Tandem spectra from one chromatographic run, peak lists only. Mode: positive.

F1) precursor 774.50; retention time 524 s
757.367:100 758.373:35 759.368:21 760.369:7 767.142:4 264.934:4 761.476:4 766.474:4 752.456:4 762.139:4 769.980:3 760.808:3 767.469:3 753.468:3 655.287:3 768.462:3 771.483:3 761.806:3

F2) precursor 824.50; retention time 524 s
808.488:100 804.158:93 794.494:91 801.381:88 803.830:66 264.933:60 811.361:58 804.498:55 808.827:54 802.478:53 813.492:49 798.488:47 803.188:47 802.243:47 819.505:47 814.482:47 795.501:45 798.821:42

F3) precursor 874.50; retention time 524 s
864.417:100 865.420:65 264.934:46 872.534:39 872.873:39 863.524:29 841.534:29 853.513:29 852.515:27 850.529:26 871.016:25 872.194:25 851.027:24 871.542:23 856.516:23 854.518:22 863.420:22 864.204:22

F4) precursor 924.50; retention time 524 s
904.464:100 905.471:53 902.366:41 915.228:30 915.557:30 921.451:26 906.476:23 914.892:21 264.933:20 920.470:20 903.361:19 909.553:17 811.370:16 910.880:15 909.890:15 915.892:13 907.476:13 916.567:12

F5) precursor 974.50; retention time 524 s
971.379:100 972.380:61 964.454:40 965.447:29 951.480:11 966.451:9 952.579:9 952.256:9 951.922:7 959.551:6 806.285:6 264.933:5 957.564:5 952.495:5 953.258:5 960.585:5 789.265:5 967.456:5

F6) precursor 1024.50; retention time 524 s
1009.333:100 1015.401:84 1010.335:64 264.932:46 989.612:35 1001.586:33 989.276:31 1016.391:29 1011.323:29 996.602:27 996.923:24 1012.591:21 1020.613:21 1003.595:21 1015.337:20 1002.276:20 1011.526:19 1018.621:19

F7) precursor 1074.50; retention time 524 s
1051.474:100 1050.463:43 1052.464:36 1072.456:36 1059.413:16 1060.401:14 1058.394:14 1053.374:14 264.934:13 1068.591:11 1053.493:11 1062.975:11 1062.618:11 1069.630:11 1070.632:10 1062.118:10 1064.580:10 1060.632:10

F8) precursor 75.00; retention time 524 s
59.048:100 61.037:26 69.043:25 60.048:11 70.062:10 53.001:9 67.051:8 58.026:7 51.022:6 60.080:5 53.037:5 72.079:4 65.036:4 56.047:3 55.053:3 58.064:3 59.469:2 73.066:2

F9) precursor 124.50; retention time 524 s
118.087:100 58.066:75 59.073:20 59.050:17 70.065:16 65.038:13 91.056:12 73.065:12 77.040:9 108.083:9 119.086:9 121.030:9 107.074:9 84.046:9 79.054:8 115.054:8 122.095:7 110.054:7

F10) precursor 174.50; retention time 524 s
162.055:100 149.023:68 134.061:62 135.045:57 162.114:52 159.076:38 163.044:33 120.080:27 106.065:26 170.091:25 79.054:25 91.055:24 128.061:24 77.039:22 157.098:22 155.108:22 161.074:20 156.080:20

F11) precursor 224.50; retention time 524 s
205.157:100 120.081:90 149.025:73 131.047:30 220.179:29 219.174:28 217.111:24 121.069:23 166.087:23 209.098:22 159.063:22 165.053:22 77.039:22 93.071:19 199.092:19 206.048:19 155.067:18 133.101:18

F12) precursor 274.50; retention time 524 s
149.022:100 260.186:36 85.027:20 150.026:9 205.085:7 184.074:7 201.111:6 261.188:5 264.938:5 258.108:4 201.037:3 121.025:3 232.988:3 257.145:3 133.090:2 239.153:2 167.071:2 235.121:2

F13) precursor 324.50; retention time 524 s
318.197:100 314.128:99 133.085:93 311.963:89 89.059:80 313.962:54 276.996:50 177.112:49 315.134:43 120.079:38 264.933:31 317.119:29 318.702:28 301.146:27 231.055:26 221.140:22 288.153:22 314.966:20

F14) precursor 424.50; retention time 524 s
384.082:100 206.049:71 223.076:62 396.044:59 239.016:53 232.984:52 406.064:51 421.243:47 227.049:44 149.030:40 89.060:37 211.004:35 350.089:35 126.013:34 133.087:34 416.069:33 226.981:32 399.262:31

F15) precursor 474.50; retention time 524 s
264.935:100 445.124:86 248.959:83 457.263:56 341.018:56 429.085:46 133.086:43 446.119:36 453.203:34 466.024:31 89.058:29 207.032:26 422.037:25 430.088:24 447.112:24 460.280:23 457.767:22 451.184:22

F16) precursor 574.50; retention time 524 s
564.355:100 396.042:75 555.052:58 324.054:47 572.362:36 167.026:33 560.326:31 569.328:28 547.333:28 264.934:27 556.062:27 565.355:25 551.236:25 555.255:24 572.870:23 563.215:22 565.726:21 561.334:20

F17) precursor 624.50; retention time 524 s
608.387:100 613.341:45 609.391:43 591.361:34 606.338:29 610.188:22 604.361:22 133.087:22 622.370:18 612.186:18 355.071:17 611.192:16 264.936:14 615.277:14 606.832:12 592.361:12 177.115:11 610.392:10

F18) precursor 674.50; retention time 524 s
652.415:100 653.420:45 635.388:42 657.373:41 133.087:26 669.310:20 177.114:17 655.284:17 654.419:16 636.391:14 658.373:12 655.785:11 89.060:10 666.384:9 453.122:8 489.235:8 670.314:7 655.414:7

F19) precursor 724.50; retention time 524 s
717.369:100 718.375:38 719.384:28 713.337:26 701.397:20 714.343:10 720.398:10 702.398:9 715.331:6 703.409:4 721.403:3 489.228:3 264.933:3 716.347:2 714.447:2 704.421:2 710.443:2 715.448:2

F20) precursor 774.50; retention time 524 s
757.364:100 758.371:33 759.363:20 752.462:6 761.470:5 761.805:4 264.933:4 767.143:3 769.980:3 760.360:3 770.229:3 764.471:3 766.486:3 769.729:3 765.477:3 770.472:3 767.479:3 751.454:3

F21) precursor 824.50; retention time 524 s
824.488:100 801.386:88 808.492:76 804.158:72 264.932:65 808.826:63 804.491:61 803.834:56 802.255:55 794.496:53 798.496:47 816.486:44 795.007:43 821.512:41 811.481:38 803.493:38 812.488:38 809.492:37

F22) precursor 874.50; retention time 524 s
864.412:100 865.415:51 872.878:42 872.535:39 862.517:37 264.935:36 871.519:29 869.488:28 872.208:27 861.493:26 853.521:26 857.511:26 863.017:25 850.534:23 863.536:22 864.521:21 854.513:20 850.836:20

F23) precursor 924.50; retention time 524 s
904.465:100 905.473:48 902.368:41 915.563:38 915.224:30 264.935:25 914.896:24 909.904:22 921.441:22 919.564:19 903.370:18 910.229:17 915.895:15 909.562:14 906.077:14 811.374:14 912.558:13 906.484:13

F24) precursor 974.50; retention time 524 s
971.377:100 972.380:53 964.453:31 965.455:17 951.477:8 806.293:8 789.268:7 966.454:7 952.259:6 952.591:5 957.567:5 951.926:4 952.508:4 952.918:4 954.357:4 953.367:3 956.587:3 264.934:3

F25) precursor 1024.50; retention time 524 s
1009.330:100 1015.398:72 1010.321:71 1016.409:36 264.931:30 1017.407:25 1011.332:25 1012.583:18 1003.275:18 1012.333:16 1018.607:16 1022.420:14 1020.617:14 1005.560:13 1021.394:13 1019.374:13 1002.271:13 1018.384:12

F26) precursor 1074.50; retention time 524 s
1051.479:100 1050.476:60 1052.483:32 1072.470:26 1059.385:23 1068.615:20 1058.398:17 1060.418:16 264.931:14 1063.624:13 1069.598:13 1053.482:12 1055.634:11 490.905:10 1053.969:10 1056.864:9 1054.636:9 1057.016:9

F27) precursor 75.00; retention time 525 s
59.049:100 69.045:31 61.037:23 70.064:20 60.047:13 53.002:12 55.054:11 60.078:10 57.053:5 56.049:5 72.080:4 63.995:4 57.060:3 53.038:3 67.054:2 52.024:2 58.067:2 57.031:2

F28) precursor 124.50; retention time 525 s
118.087:100 58.066:75 59.072:16 120.084:12 59.049:10 70.066:10 65.040:9 121.029:9 73.067:8 72.081:7 114.092:7 91.054:7 77.041:6 93.060:5 61.039:5 79.053:5 122.093:4 121.077:4

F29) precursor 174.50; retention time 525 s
134.058:100 162.113:95 149.020:88 162.054:85 135.043:54 163.036:42 157.096:37 79.054:35 105.066:33 120.078:31 158.089:31 170.096:30 133.062:29 106.064:29 93.066:28 95.084:28 160.086:27 70.064:27

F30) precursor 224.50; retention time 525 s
205.157:100 120.079:87 149.023:54 133.098:28 130.030:28 177.128:28 220.182:25 129.069:25 192.100:24 167.070:23 165.053:23 91.052:22 161.094:22 93.069:20 177.056:19 155.064:19 162.127:18 131.045:18

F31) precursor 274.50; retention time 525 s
149.024:100 260.186:36 85.028:15 184.077:7 201.113:7 150.026:7 261.191:6 205.086:6 260.121:4 264.932:3 232.987:3 57.070:3 121.028:3 161.098:3 130.051:3 59.055:3 211.128:3 185.083:2

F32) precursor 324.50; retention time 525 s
318.197:100 133.088:88 314.133:81 311.966:69 89.061:67 277.000:47 177.114:42 313.963:36 315.138:33 264.936:30 301.141:28 120.082:27 316.124:27 231.058:21 317.117:21 288.148:19 248.961:19 309.194:19

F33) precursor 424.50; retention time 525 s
384.079:100 396.040:50 421.244:46 227.049:41 406.063:39 399.259:37 206.045:36 239.013:31 223.072:31 232.986:29 220.999:29 226.977:26 126.011:26 133.086:25 167.027:23 149.032:22 201.046:22 415.249:21

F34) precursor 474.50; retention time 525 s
264.932:100 248.959:86 341.017:69 445.122:65 429.089:63 133.085:50 453.200:39 457.263:36 430.084:35 89.058:30 466.025:30 177.113:27 369.120:26 446.131:26 451.201:25 435.255:25 462.150:24 454.201:24

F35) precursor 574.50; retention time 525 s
564.358:100 396.044:96 555.050:85 572.363:56 324.056:39 547.335:38 565.363:34 565.229:29 167.028:28 569.319:27 133.087:27 120.081:26 567.021:25 264.939:24 571.336:24 560.302:22 555.242:22 397.045:22

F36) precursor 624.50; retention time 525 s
608.388:100 591.356:39 609.390:35 613.343:35 610.185:34 606.332:29 355.073:23 604.365:22 133.087:18 611.182:18 622.366:16 606.831:16 592.365:15 615.274:15 612.190:14 264.933:14 614.357:12 607.345:12

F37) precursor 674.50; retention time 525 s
652.415:100 653.421:39 635.390:37 657.373:37 133.087:29 177.114:19 654.415:15 669.309:15 636.393:14 658.379:14 89.060:12 655.286:12 489.235:11 655.782:10 670.306:8 175.103:8 666.391:7 221.140:6

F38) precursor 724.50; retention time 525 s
717.366:100 718.372:36 719.379:23 701.395:19 713.336:16 702.397:8 720.392:7 714.339:5 715.331:4 721.401:3 703.402:3 264.933:2 714.442:2 489.230:1 710.445:1 715.116:1 133.086:1 714.942:1

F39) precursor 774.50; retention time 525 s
757.365:100 758.369:35 759.368:19 770.227:5 760.373:5 264.934:4 763.436:4 761.805:4 769.968:4 765.465:4 766.469:4 767.138:4 761.471:4 764.453:4 752.467:4 751.451:3 767.478:3 761.381:3

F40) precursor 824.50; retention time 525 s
801.391:100 808.836:82 264.933:73 803.829:64 808.493:64 804.500:57 804.160:48 806.293:47 798.501:44 816.482:43 812.499:40 814.484:40 798.829:39 801.480:38 820.506:36 807.495:36 794.495:35 821.516:35

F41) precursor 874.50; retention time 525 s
864.413:100 865.409:75 264.935:57 872.533:54 850.538:49 851.528:45 853.516:37 872.884:34 841.526:32 863.404:31 854.507:30 841.188:30 863.867:30 845.522:29 864.524:28 874.491:28 859.255:28 872.209:27

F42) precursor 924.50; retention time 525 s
904.468:100 902.360:48 905.471:48 915.230:46 264.933:34 915.560:32 921.442:25 914.894:24 909.564:22 903.367:20 909.896:20 919.898:19 919.570:18 922.538:15 717.360:15 910.568:15 919.247:15 811.363:14

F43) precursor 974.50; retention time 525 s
971.377:100 972.381:51 964.452:20 965.453:12 806.294:8 952.252:6 789.267:6 952.588:6 951.481:5 966.451:5 264.932:4 951.915:4 807.307:4 957.582:4 952.924:4 952.495:4 602.209:3 954.362:3

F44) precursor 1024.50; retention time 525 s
1009.324:100 1010.332:59 1011.322:54 1015.380:46 1016.406:22 264.932:22 1002.572:14 1012.311:13 1009.608:12 1019.581:12 1018.604:12 1005.071:11 1016.353:11 1002.403:11 1009.046:11 995.242:11 997.271:10 1017.394:10

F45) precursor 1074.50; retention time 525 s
1051.487:100 1050.464:79 1052.488:57 1059.382:39 1058.407:33 1053.503:28 1054.304:27 1072.448:26 264.938:25 1067.544:24 1053.123:20 1069.610:19 1067.267:18 1031.181:16 1058.611:16 1069.116:14 1064.162:14 684.935:13

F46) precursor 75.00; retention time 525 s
59.049:100 69.045:17 61.032:17 60.048:9 70.065:8 65.038:7 53.001:7 53.037:5 56.048:5 62.032:4 58.065:4 60.082:4 55.053:4 56.963:4 61.403:3 60.062:3 51.021:3 72.084:2

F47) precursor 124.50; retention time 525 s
118.087:100 58.066:52 59.072:17 59.050:16 70.066:13 73.065:12 121.029:10 65.038:10 114.066:10 72.080:10 91.055:9 119.092:8 81.069:7 114.092:7 108.079:6 122.094:5 77.039:5 102.053:5

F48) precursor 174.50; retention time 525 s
162.112:100 162.055:96 149.023:93 135.045:89 134.059:89 163.042:69 171.102:57 120.080:49 170.092:49 117.057:46 133.069:45 126.086:42 77.037:41 157.090:38 155.102:38 84.080:36 123.080:36 130.069:35

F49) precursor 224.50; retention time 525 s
205.158:100 149.024:98 120.081:89 220.184:54 91.056:31 209.110:31 166.083:31 159.065:29 219.177:29 146.064:27 165.056:27 77.038:25 121.065:24 93.070:24 145.102:24 206.048:23 130.033:23 200.122:23

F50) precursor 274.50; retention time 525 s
149.024:100 260.188:29 85.029:12 150.026:9 205.087:7 184.075:7 201.112:6 261.188:5 232.991:4 121.029:4 130.053:3 161.093:3 211.004:3 201.047:3 183.066:3 57.069:3 252.163:2 147.081:2

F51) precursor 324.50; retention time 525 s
133.087:100 311.966:98 314.133:94 89.060:84 313.964:76 177.113:69 318.200:62 315.141:52 276.997:43 120.081:30 288.148:30 264.938:29 248.959:28 221.138:27 249.103:26 231.056:26 199.128:24 318.702:24

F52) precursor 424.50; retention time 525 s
384.078:100 399.254:51 421.240:43 206.048:42 396.039:38 227.048:32 223.076:32 232.983:30 149.029:29 133.084:27 221.001:27 126.011:27 226.979:27 415.249:24 406.060:23 89.058:22 201.044:22 167.025:22

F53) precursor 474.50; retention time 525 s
264.933:100 445.125:64 133.085:63 248.959:60 341.018:55 429.087:53 466.025:52 457.266:41 422.035:36 446.126:32 369.123:30 89.059:30 221.088:29 459.278:28 453.217:28 465.188:27 472.239:25 166.087:23

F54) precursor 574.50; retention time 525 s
396.045:100 564.359:93 555.058:67 547.333:58 572.369:52 264.934:49 133.087:39 324.062:35 565.263:35 277.035:34 562.343:33 567.026:32 555.269:31 167.031:30 565.360:28 560.339:27 550.331:26 556.055:25

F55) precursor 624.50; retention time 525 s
608.390:100 591.365:43 609.386:32 613.339:32 610.184:29 606.334:28 611.182:28 604.358:27 355.070:24 133.086:21 612.189:19 622.369:18 264.932:18 606.837:17 177.113:16 592.358:13 613.210:11 607.331:11

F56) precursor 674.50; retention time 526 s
652.409:100 635.381:42 653.413:41 657.363:33 133.085:32 177.112:21 636.384:16 669.309:14 654.409:14 658.370:13 89.060:12 655.282:11 655.778:10 221.137:9 265.166:8 175.101:7 489.227:7 264.932:7

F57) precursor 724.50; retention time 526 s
717.367:100 718.373:38 719.378:24 701.395:20 713.340:15 702.401:8 720.386:8 714.343:5 715.336:3 703.395:3 721.394:2 264.935:2 714.441:2 489.233:1 710.442:1 715.109:1 133.087:1 714.694:1

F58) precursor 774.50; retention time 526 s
757.367:100 758.370:34 759.367:21 760.369:7 761.812:5 766.472:5 761.470:5 770.230:4 769.977:4 767.480:4 751.456:4 264.934:4 752.468:4 767.140:4 766.805:4 762.143:4 772.974:4 770.477:3

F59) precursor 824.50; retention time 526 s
801.386:100 824.489:69 803.822:50 808.828:46 804.163:42 808.492:41 264.935:40 803.392:36 804.496:35 803.496:32 794.500:30 798.490:28 813.489:27 795.006:27 811.494:26 802.403:26 821.510:25 819.499:24

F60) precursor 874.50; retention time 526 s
864.418:100 865.416:54 872.527:52 264.931:49 855.519:39 872.875:39 863.523:38 850.526:34 840.853:31 858.527:29 841.513:27 870.519:27 853.492:27 856.499:26 874.506:26 852.795:25 863.191:24 859.266:24

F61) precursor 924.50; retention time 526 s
904.471:100 905.463:73 915.559:40 907.505:32 264.935:30 903.367:28 915.234:27 909.902:26 906.484:24 914.887:24 902.368:23 909.565:21 919.553:21 914.237:20 920.234:19 910.560:19 910.227:18 905.881:17

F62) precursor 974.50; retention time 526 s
971.379:100 972.387:54 964.451:22 965.453:14 951.477:9 789.270:6 806.292:6 952.584:5 952.245:5 264.933:4 807.299:4 966.457:4 951.919:4 954.356:3 957.557:3 602.209:3 953.578:3 959.565:3

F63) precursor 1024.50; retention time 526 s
1009.316:100 1015.391:69 1010.331:58 1016.395:55 1011.321:33 264.933:20 989.274:18 989.604:17 990.268:17 1017.393:17 989.763:17 946.920:16 1018.605:15 1002.599:15 1001.937:15 999.948:15 1006.585:15 1014.570:14

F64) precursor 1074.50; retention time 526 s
1051.470:100 1050.461:55 1072.457:35 1052.462:31 264.933:27 1053.513:21 1058.388:21 1053.373:20 1059.394:20 1052.768:18 1062.638:18 1070.625:18 1054.627:18 1053.272:17 1060.404:17 1071.977:17 1055.584:17 1068.627:16

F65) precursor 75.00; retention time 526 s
59.050:100 69.044:26 61.038:25 60.044:12 56.051:9 60.080:9 58.065:8 53.000:7 72.043:6 55.054:6 70.063:6 53.038:5 72.077:4 65.039:4 50.015:3 67.048:3 67.993:2 72.998:1

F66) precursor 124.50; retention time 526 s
118.086:100 58.064:56 59.071:21 59.049:16 72.080:11 65.037:10 70.065:10 73.065:10 119.090:9 120.080:9 108.079:9 121.027:9 77.036:6 114.092:6 114.065:6 55.052:5 109.009:5 78.038:5

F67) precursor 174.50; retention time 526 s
162.112:100 135.046:80 149.025:71 134.062:61 163.041:55 157.094:41 162.058:40 133.067:34 171.108:33 120.081:32 115.054:31 170.103:31 79.056:29 91.055:28 161.099:28 158.099:28 119.084:27 172.112:26

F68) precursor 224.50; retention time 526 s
149.023:100 205.158:66 120.082:63 159.065:35 220.185:33 165.055:31 217.107:29 131.046:29 201.110:27 206.165:22 121.065:22 93.070:22 130.033:22 214.089:20 212.107:20 133.097:20 219.176:19 166.085:18

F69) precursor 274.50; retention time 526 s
149.024:100 260.188:32 85.028:16 150.028:13 261.190:9 201.115:8 184.079:6 205.085:6 239.134:6 121.030:5 270.279:4 161.097:4 264.941:3 232.984:3 203.108:3 133.094:3 167.077:3 272.187:2

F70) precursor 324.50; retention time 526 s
314.128:100 133.085:79 311.963:69 318.193:58 313.958:57 177.111:53 301.140:43 89.058:42 276.996:41 315.133:39 317.114:29 264.930:28 231.057:27 221.138:21 214.033:20 288.145:20 303.105:19 278.993:18

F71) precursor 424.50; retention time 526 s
384.081:100 421.243:93 399.259:80 206.048:70 396.042:56 223.073:48 227.049:46 211.002:43 226.975:43 413.251:33 406.059:32 232.984:31 385.083:30 400.261:30 239.017:29 133.084:27 405.210:27 207.035:26

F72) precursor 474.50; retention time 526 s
264.934:100 248.960:65 445.118:65 466.030:51 133.085:48 429.091:43 341.021:42 453.218:40 457.267:38 422.036:32 177.112:30 89.059:29 446.122:27 459.284:27 369.121:27 451.190:25 342.018:24 266.932:23

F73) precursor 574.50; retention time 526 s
396.045:100 564.359:82 555.060:71 572.358:56 547.328:44 565.359:43 324.056:39 565.228:36 561.350:36 560.322:35 562.329:33 556.348:31 264.934:28 567.023:28 563.357:27 556.052:26 557.200:25 567.274:24

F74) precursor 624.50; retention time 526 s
608.382:100 610.178:50 609.384:50 613.341:47 591.360:41 355.065:37 604.357:33 606.332:32 611.181:32 264.931:22 612.173:21 615.269:20 587.321:20 133.084:18 614.340:16 177.109:16 606.827:15 622.364:15

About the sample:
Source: Homo sapiens
Mass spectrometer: TripleTOF 5600+
Study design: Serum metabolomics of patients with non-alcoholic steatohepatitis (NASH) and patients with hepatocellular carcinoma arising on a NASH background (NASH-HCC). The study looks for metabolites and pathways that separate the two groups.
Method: SWATH positive mode
Clinical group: NASH with hepatocellular carcinoma
Material: serum
Project: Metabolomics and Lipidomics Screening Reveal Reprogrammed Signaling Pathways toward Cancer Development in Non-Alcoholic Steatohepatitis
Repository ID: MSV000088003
